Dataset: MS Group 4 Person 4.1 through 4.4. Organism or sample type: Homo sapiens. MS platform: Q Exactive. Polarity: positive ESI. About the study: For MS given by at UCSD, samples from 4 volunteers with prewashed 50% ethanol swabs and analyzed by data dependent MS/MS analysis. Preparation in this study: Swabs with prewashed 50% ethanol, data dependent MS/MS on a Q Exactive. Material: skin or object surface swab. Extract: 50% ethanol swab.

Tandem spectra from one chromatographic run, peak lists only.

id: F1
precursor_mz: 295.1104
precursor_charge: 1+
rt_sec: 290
Mz: [81.071, 90.977, 95.086, 102.867, 158.954, 158.966, 165.039, 213.116, 229.055, 232.930, 249.078, 250.942, 254.087, 267.091, 272.094, 273.101, 274.100, 279.199]
height: [4, 66, 7, 4, 4, 23, 4, 6, 5, 13, 51, 6, 16, 8, 100, 16, 4, 6]

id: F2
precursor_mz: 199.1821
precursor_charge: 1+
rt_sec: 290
Mz: [88.969, 95.087, 100.076, 111.118, 114.973, 125.003, 125.963, 128.951, 131.976, 135.945, 146.961, 153.956, 155.977, 158.005, 158.961, 176.974, 177.959, 199.181]
height: [16, 9, 33, 11, 11, 14, 12, 100, 9, 34, 90, 32, 9, 10, 38, 21, 9, 51]

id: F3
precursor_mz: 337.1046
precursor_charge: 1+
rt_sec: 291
Mz: [81.071, 81.924, 149.073, 209.156, 272.101, 296.154, 300.232, 337.104]
height: [3, 3, 16, 12, 4, 4, 3, 100]

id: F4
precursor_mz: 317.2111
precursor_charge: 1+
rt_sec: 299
Mz: [95.087, 101.862, 109.103, 113.062, 123.082, 123.119, 149.098, 163.114, 182.823, 197.136, 199.151, 201.166, 229.197, 270.285, 271.181, 271.211, 272.212]
height: [13, 12, 20, 22, 13, 15, 17, 59, 12, 16, 25, 32, 16, 48, 22, 100, 20]

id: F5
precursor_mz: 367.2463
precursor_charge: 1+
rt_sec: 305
Mz: [109.872, 123.045, 195.009, 197.030, 270.222, 321.240, 322.247, 327.193, 328.200, 333.281, 340.939, 367.245]
height: [3, 5, 4, 4, 4, 34, 7, 42, 6, 5, 4, 100]

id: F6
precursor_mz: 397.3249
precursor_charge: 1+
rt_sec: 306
Mz: [89.920, 111.045, 112.021, 128.055, 129.056, 147.067, 160.199, 240.877, 296.295, 334.097, 335.176, 356.967, 379.314, 380.316, 381.319, 392.442, 397.324]
height: [2, 4, 2, 20, 4, 3, 2, 2, 23, 2, 3, 14, 100, 38, 8, 2, 39]

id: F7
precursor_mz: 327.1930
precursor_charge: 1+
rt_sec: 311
Mz: [89.061, 93.072, 95.016, 95.087, 98.986, 109.102, 121.030, 149.098, 205.981, 210.188, 226.896, 257.155, 264.875, 268.267, 271.135, 282.886, 287.959, 327.193]
height: [1, 1, 7, 2, 2, 1, 2, 2, 1, 2, 1, 2, 2, 2, 1, 2, 2, 100]

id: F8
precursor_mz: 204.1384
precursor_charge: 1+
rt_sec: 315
Mz: [81.071, 90.949, 95.087, 107.062, 113.964, 121.103, 121.967, 124.088, 131.974, 135.118, 147.082, 148.088, 149.025, 154.990, 159.118, 163.027, 189.116, 204.141]
height: [1, 4, 2, 4, 92, 4, 1, 2, 47, 1, 2, 3, 17, 10, 1, 3, 2, 100]

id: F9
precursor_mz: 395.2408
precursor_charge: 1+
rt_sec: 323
Mz: [105.111, 189.008, 255.987, 256.888, 269.192, 303.235, 304.237, 335.174, 336.175, 337.187, 341.789, 349.195, 349.234, 350.237, 353.180, 355.191, 379.313, 395.240]
height: [1, 1, 1, 1, 1, 13, 1, 1, 1, 1, 1, 3, 37, 11, 1, 4, 12, 100]

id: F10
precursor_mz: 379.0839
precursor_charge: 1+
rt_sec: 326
Mz: [89.061, 100.113, 105.035, 149.023, 204.961, 222.969, 238.968, 248.952, 266.959, 267.966, 284.972, 291.126, 292.132, 314.146, 323.028, 337.186, 339.161, 357.179]
height: [4, 8, 8, 46, 5, 39, 14, 12, 100, 14, 4, 15, 4, 9, 13, 5, 6, 12]

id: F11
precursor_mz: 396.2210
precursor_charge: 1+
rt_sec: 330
Mz: [121.066, 189.006, 201.045, 307.139, 309.151, 310.160, 327.162, 328.170, 335.166, 336.177, 337.182, 338.185, 353.184, 354.188, 355.193, 356.196, 373.190, 379.314]
height: [5, 8, 4, 5, 21, 5, 20, 6, 34, 9, 100, 29, 5, 4, 87, 23, 13, 7]

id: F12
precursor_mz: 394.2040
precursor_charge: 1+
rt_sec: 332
Mz: [89.061, 195.125, 309.151, 327.162, 329.183, 335.173, 337.182, 349.234, 351.161, 353.183, 354.187, 355.193, 369.171, 371.187, 372.191, 373.190, 377.333, 394.210]
height: [4, 4, 10, 8, 4, 7, 20, 6, 13, 39, 9, 20, 8, 100, 29, 8, 4, 4]

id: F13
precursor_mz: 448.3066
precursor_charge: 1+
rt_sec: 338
Mz: [145.065, 145.088, 201.127, 202.131, 203.145, 257.190, 258.197, 273.149, 274.156, 283.138, 301.143, 302.152, 319.154, 320.157, 329.211, 357.213, 375.216, 376.220]
height: [32, 5, 100, 16, 6, 16, 5, 22, 5, 10, 19, 6, 66, 14, 9, 7, 72, 24]

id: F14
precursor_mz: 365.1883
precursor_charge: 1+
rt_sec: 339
Mz: [173.011, 174.990, 189.006, 279.104, 281.120, 282.123, 283.135, 297.114, 299.130, 301.146, 302.148, 303.146, 319.156, 320.159, 321.157, 337.167, 339.168, 342.171]
height: [8, 8, 10, 14, 28, 7, 10, 8, 32, 100, 22, 16, 100, 21, 17, 13, 7, 8]

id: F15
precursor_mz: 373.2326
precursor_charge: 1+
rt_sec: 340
Mz: [90.975, 90.982, 97.100, 327.227, 328.230, 329.242, 373.233]
height: [52, 9, 1, 100, 25, 4, 26]

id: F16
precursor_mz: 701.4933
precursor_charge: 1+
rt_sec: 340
Mz: [87.045, 89.060, 90.977, 101.061, 115.077, 117.091, 133.088, 327.227, 328.230, 329.240, 351.258, 373.188, 373.232, 374.236, 375.245]
height: [2, 5, 49, 1, 1, 4, 4, 100, 22, 1, 3, 4, 91, 23, 2]

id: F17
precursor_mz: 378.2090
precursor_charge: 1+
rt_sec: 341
Mz: [81.071, 89.061, 95.087, 129.072, 185.099, 255.235, 257.085, 331.265, 332.294, 333.157, 335.166, 336.176, 337.182, 338.185, 353.178, 355.193, 356.195, 378.213]
height: [5, 7, 3, 8, 6, 5, 3, 4, 10, 7, 46, 11, 100, 28, 11, 83, 20, 5]

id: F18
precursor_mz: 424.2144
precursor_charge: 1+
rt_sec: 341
Mz: [165.035, 189.006, 229.052, 243.067, 257.083, 333.151, 335.166, 336.168, 337.182, 338.185, 339.186, 353.177, 354.181, 355.193, 356.196, 357.198, 378.209, 379.212]
height: [2, 3, 2, 3, 2, 6, 32, 9, 97, 28, 4, 6, 2, 100, 28, 3, 4, 2]

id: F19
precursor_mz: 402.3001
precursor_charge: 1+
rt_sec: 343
Mz: [129.018, 133.065, 134.068, 139.004, 141.091, 157.013, 171.140, 185.081, 189.127, 190.134, 245.190, 273.108, 273.148, 274.152, 329.211, 330.214, 347.227, 384.338]
height: [18, 57, 7, 4, 21, 9, 3, 9, 26, 4, 7, 3, 100, 23, 67, 20, 3, 4]

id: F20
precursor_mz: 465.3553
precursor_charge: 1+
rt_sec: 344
Mz: [85.103, 89.060, 112.088, 133.086, 171.140, 239.153, 335.173, 336.174, 337.182, 338.185, 339.185, 353.238, 355.192, 356.196, 383.060, 421.360, 449.240, 465.355]
height: [3, 6, 1, 5, 3, 5, 4, 1, 25, 7, 5, 3, 21, 6, 4, 3, 1, 100]

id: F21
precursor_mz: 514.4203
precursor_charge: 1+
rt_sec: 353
Mz: [82.014, 85.077, 112.088, 131.082]
height: [2, 100, 2, 15]

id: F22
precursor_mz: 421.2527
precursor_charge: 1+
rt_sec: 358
Mz: [85.077, 89.061, 110.072, 133.088, 195.125, 335.173, 337.189, 338.194, 339.204, 340.205, 355.200, 356.200, 357.208, 358.212, 359.217, 375.226, 376.225, 377.226]
height: [9, 24, 8, 9, 10, 32, 25, 6, 18, 9, 27, 6, 100, 33, 17, 50, 15, 7]

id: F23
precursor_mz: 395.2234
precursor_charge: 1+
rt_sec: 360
Mz: [145.018, 158.997, 173.013, 174.992, 177.008, 189.006, 191.004, 203.024, 309.154, 313.170, 327.164, 330.185, 331.178, 333.179, 349.195, 349.241, 351.185, 367.201]
height: [29, 17, 48, 48, 40, 63, 18, 17, 15, 29, 24, 30, 100, 36, 70, 80, 20, 20]

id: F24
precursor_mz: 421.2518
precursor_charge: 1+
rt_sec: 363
Mz: [173.011, 174.990, 189.006, 335.166, 337.182, 338.185, 339.197, 340.206, 341.199, 353.176, 355.193, 356.203, 357.208, 358.212, 359.209, 375.219, 376.222, 377.220]
height: [5, 6, 9, 17, 22, 5, 17, 4, 5, 6, 24, 5, 100, 27, 17, 52, 14, 11]

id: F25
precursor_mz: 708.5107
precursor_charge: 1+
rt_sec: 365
Mz: [327.078, 383.140, 384.144, 439.203, 440.207, 495.163, 495.266, 496.269, 497.271, 551.328, 552.332, 553.335, 607.391, 608.394, 609.397, 663.454, 664.457, 665.461]
height: [8, 24, 8, 53, 22, 3, 100, 44, 8, 47, 24, 5, 44, 25, 6, 41, 25, 5]

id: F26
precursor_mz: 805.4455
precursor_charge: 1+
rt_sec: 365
Mz: [229.005, 335.172, 337.188, 355.193, 357.209, 375.223, 445.145, 447.149, 448.161, 723.394, 724.398, 725.400, 741.404, 742.408, 743.419, 769.683, 770.687, 771.683]
height: [6, 6, 7, 9, 12, 4, 6, 26, 7, 100, 63, 16, 37, 23, 7, 4, 7, 4]

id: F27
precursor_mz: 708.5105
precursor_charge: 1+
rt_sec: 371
Mz: [87.045, 89.061, 327.082, 383.140, 384.152, 439.203, 440.206, 495.265, 496.270, 497.281, 551.328, 552.333, 607.391, 608.395, 609.404, 663.453, 664.456, 665.473]
height: [5, 5, 6, 25, 11, 60, 24, 100, 50, 14, 54, 25, 51, 33, 6, 45, 26, 6]

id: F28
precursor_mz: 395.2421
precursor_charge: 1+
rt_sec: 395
Mz: [83.087, 112.088, 174.992, 189.008, 203.026, 263.115, 303.233, 331.184, 333.178, 349.194, 349.242, 350.197, 350.241, 355.197, 395.241]
height: [4, 6, 7, 8, 4, 4, 6, 18, 5, 14, 37, 4, 4, 5, 100]

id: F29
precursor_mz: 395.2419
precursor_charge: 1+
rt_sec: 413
Mz: [85.077, 100.059, 109.103, 110.073, 112.088, 131.001, 173.012, 174.992, 189.007, 313.174, 331.183, 333.177, 349.197, 349.241, 350.243, 395.241]
height: [6, 3, 4, 5, 4, 4, 10, 5, 11, 4, 16, 4, 10, 44, 8, 100]

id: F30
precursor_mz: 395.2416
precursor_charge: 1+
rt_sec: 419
Mz: [85.077, 110.073, 112.088, 173.013, 174.992, 177.007, 185.013, 187.008, 189.008, 303.233, 331.178, 333.176, 349.194, 349.241, 350.201, 350.242, 354.314, 395.240]
height: [4, 3, 4, 3, 7, 3, 4, 3, 13, 11, 22, 4, 12, 34, 6, 10, 4, 100]

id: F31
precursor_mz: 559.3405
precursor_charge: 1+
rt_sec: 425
Mz: [95.050, 127.021, 128.923, 149.098, 183.084, 188.980, 204.957, 222.934, 222.965, 223.971, 224.964, 261.016, 278.985, 279.027, 280.030, 281.029, 335.090, 336.093]
height: [5, 7, 6, 6, 4, 3, 9, 2, 69, 5, 4, 5, 3, 100, 15, 6, 18, 4]

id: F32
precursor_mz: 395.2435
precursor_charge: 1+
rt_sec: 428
Mz: [85.077, 112.088, 116.973, 145.017, 173.013, 174.993, 177.007, 185.012, 189.008, 227.059, 263.851, 303.236, 331.177, 349.195, 349.241, 350.245, 351.189, 395.240]
height: [3, 4, 5, 3, 9, 11, 4, 3, 10, 3, 3, 11, 17, 17, 44, 11, 3, 100]

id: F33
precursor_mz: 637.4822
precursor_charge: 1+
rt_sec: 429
Mz: [177.130, 191.109, 219.105, 233.190, 273.190, 293.156, 295.170, 296.176, 349.222, 395.227, 405.305, 433.281, 451.289, 563.408, 564.425, 581.429, 619.472, 620.476]
height: [10, 11, 12, 65, 10, 8, 27, 5, 15, 10, 11, 12, 6, 30, 11, 5, 100, 46]

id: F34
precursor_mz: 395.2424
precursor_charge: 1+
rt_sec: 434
Mz: [85.077, 110.073, 112.088, 116.973, 158.998, 173.013, 176.987, 177.008, 189.008, 191.024, 238.224, 277.916, 303.230, 331.184, 349.194, 349.241, 350.244, 395.240]
height: [3, 2, 2, 3, 3, 7, 2, 4, 9, 2, 2, 2, 13, 11, 13, 34, 11, 100]

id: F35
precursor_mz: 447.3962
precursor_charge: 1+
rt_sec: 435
Mz: [82.990, 85.077, 85.103, 88.970, 110.073, 149.025, 201.129, 306.253]
height: [100, 6, 36, 5, 31, 7, 6, 5]

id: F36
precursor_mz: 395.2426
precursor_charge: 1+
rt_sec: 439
Mz: [110.072, 111.881, 158.996, 173.012, 174.992, 177.008, 189.008, 199.029, 303.235, 318.166, 331.184, 349.194, 349.241, 350.206, 350.246, 360.445, 367.205, 395.240]
height: [3, 2, 3, 3, 7, 4, 8, 3, 11, 2, 10, 15, 45, 3, 11, 2, 3, 100]

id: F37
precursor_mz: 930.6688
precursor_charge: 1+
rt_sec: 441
Mz: [391.674, 858.919, 930.672]
height: [4, 4, 100]

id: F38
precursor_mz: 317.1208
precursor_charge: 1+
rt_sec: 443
Mz: [80.949, 110.072, 113.060, 163.100, 242.291, 271.876, 301.182, 303.216, 317.120]
height: [3, 5, 7, 3, 2, 4, 4, 3, 100]

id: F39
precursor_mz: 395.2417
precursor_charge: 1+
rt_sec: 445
Mz: [85.077, 90.978, 111.093, 116.973, 158.966, 173.012, 174.991, 189.007, 206.120, 303.234, 313.174, 331.182, 349.195, 349.234, 350.243, 379.270, 379.320, 395.241]
height: [3, 12, 3, 3, 10, 3, 5, 5, 3, 9, 3, 5, 8, 40, 3, 3, 4, 100]

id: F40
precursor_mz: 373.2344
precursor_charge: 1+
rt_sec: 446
Mz: [84.947, 90.977, 110.073, 112.088, 151.007, 264.266, 276.274, 327.227, 328.237, 373.239]
height: [4, 76, 4, 4, 4, 5, 5, 100, 24, 31]

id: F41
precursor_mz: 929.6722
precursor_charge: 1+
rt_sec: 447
Mz: [84.945, 109.056, 131.036, 154.088, 435.356, 649.653, 743.525, 799.950, 927.147, 929.672]
height: [2, 2, 2, 2, 2, 2, 3, 2, 3, 100]

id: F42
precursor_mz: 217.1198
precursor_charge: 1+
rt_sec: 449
Mz: [80.949, 95.062, 109.078, 110.073, 111.080, 122.073, 134.073, 135.069, 136.076, 136.089, 137.084, 149.084, 175.100, 176.096, 176.110, 177.102, 177.114, 178.111]
height: [48, 32, 27, 77, 29, 27, 70, 41, 27, 60, 31, 38, 100, 72, 34, 31, 52, 27]

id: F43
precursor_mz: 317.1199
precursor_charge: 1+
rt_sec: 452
Mz: [80.949, 82.946, 87.093, 90.978, 110.073, 111.093, 112.088, 134.073, 135.823, 165.117, 187.832, 317.121]
height: [13, 3, 2, 4, 5, 3, 3, 2, 2, 2, 3, 100]

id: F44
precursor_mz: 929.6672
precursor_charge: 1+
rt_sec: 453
Mz: [131.035, 182.851, 213.203, 231.284, 260.156, 358.800, 438.686, 609.008, 929.669]
height: [5, 2, 2, 2, 2, 3, 3, 2, 100]

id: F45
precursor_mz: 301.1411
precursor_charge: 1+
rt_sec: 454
Mz: [80.949, 85.077, 90.978, 97.077, 107.023, 110.072, 112.088, 124.089, 136.088, 149.083, 151.099, 189.116, 211.130, 213.093, 218.143, 219.769, 234.731, 261.189]
height: [22, 28, 28, 42, 27, 82, 48, 23, 34, 48, 44, 34, 45, 22, 28, 24, 22, 100]

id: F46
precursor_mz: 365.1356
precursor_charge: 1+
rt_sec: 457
Mz: [85.077, 90.978, 109.077, 110.072, 112.088, 162.999, 184.890, 247.951, 303.236, 325.184]
height: [31, 60, 25, 100, 24, 46, 35, 26, 42, 32]

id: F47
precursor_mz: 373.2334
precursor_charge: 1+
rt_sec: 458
Mz: [82.894, 90.977, 136.997, 168.859, 327.193, 327.227, 328.231, 373.236]
height: [2, 71, 2, 2, 6, 100, 24, 25]

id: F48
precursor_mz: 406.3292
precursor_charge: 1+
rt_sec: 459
Mz: [76.065, 110.073, 124.970, 135.004, 203.067, 214.945, 329.335, 360.323, 361.334, 406.329]
height: [3, 5, 4, 9, 4, 5, 4, 74, 25, 100]

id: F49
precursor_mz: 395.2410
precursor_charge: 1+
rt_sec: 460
Mz: [82.084, 85.077, 85.912, 90.977, 110.073, 112.088, 153.116, 158.966, 184.049, 191.029, 206.120, 303.234, 349.241, 350.241, 355.194, 379.320, 395.240]
height: [3, 3, 3, 34, 12, 5, 4, 16, 3, 3, 4, 15, 31, 4, 4, 20, 100]

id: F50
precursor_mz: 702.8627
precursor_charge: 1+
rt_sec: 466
Mz: [80.948, 90.977, 158.964, 159.967, 216.923, 226.951, 227.955, 228.955, 294.939, 362.926, 363.930, 430.913]
height: [2, 40, 46, 1, 2, 100, 4, 1, 8, 23, 2, 7]

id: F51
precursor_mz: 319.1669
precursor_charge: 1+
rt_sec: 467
Mz: [90.977, 113.964, 198.839, 198.854, 199.891, 216.849, 217.902, 226.850, 234.860, 244.860, 246.857, 254.844, 256.843, 272.855, 273.856, 274.854, 297.869, 319.166]
height: [4, 3, 3, 4, 2, 9, 3, 4, 23, 15, 6, 14, 22, 38, 7, 89, 6, 100]

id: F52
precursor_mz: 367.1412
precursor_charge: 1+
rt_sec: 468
Mz: [80.949, 82.945, 90.977, 138.993, 227.039, 228.022, 229.017, 229.036, 244.062, 268.062, 269.065, 270.060, 309.088, 310.091, 311.086, 317.878, 338.808, 340.807]
height: [6, 5, 14, 7, 9, 3, 3, 3, 7, 100, 14, 33, 81, 14, 28, 3, 3, 3]

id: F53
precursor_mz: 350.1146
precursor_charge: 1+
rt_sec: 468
Mz: [90.978, 116.973, 138.995, 141.960, 159.971, 227.039, 228.019, 229.017, 229.037, 230.020, 251.039, 268.061, 269.065, 270.033, 270.060, 309.088, 310.096, 311.087]
height: [4, 2, 3, 3, 3, 6, 6, 4, 3, 2, 3, 100, 14, 2, 38, 38, 6, 17]

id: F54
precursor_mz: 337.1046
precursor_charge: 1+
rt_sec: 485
Mz: [200.807, 274.868, 308.811, 315.891, 337.104]
height: [4, 5, 7, 33, 100]

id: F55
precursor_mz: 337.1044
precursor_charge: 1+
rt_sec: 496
Mz: [225.185, 287.897, 304.048, 315.890, 337.105]
height: [5, 6, 6, 28, 100]

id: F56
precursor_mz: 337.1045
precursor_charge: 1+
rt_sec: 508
Mz: [77.191, 78.543, 123.059, 223.492, 230.614, 315.889, 337.105]
height: [5, 4, 5, 5, 6, 11, 100]

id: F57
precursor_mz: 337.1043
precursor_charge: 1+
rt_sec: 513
Mz: [81.107, 85.982, 106.844, 315.890, 337.104]
height: [6, 5, 6, 25, 100]

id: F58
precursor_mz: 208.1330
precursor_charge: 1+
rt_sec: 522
Mz: [84.960, 107.051, 113.965, 143.999, 149.060, 150.065, 151.040, 174.987, 184.969, 185.927, 185.971, 186.922, 186.937, 192.105, 202.934, 203.938, 204.942, 208.137]
height: [19, 6, 3, 3, 69, 5, 4, 16, 70, 19, 5, 5, 4, 13, 3, 100, 3, 60]

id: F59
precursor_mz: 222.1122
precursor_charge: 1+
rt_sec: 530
Mz: [113.964, 119.051, 131.974, 137.964, 141.959, 153.961, 155.975, 156.983, 159.948, 159.971, 163.041, 165.055, 174.996, 177.956, 178.123, 200.020, 200.972, 222.116]
height: [34, 20, 18, 13, 31, 11, 98, 42, 10, 42, 13, 15, 20, 74, 18, 28, 100, 56]
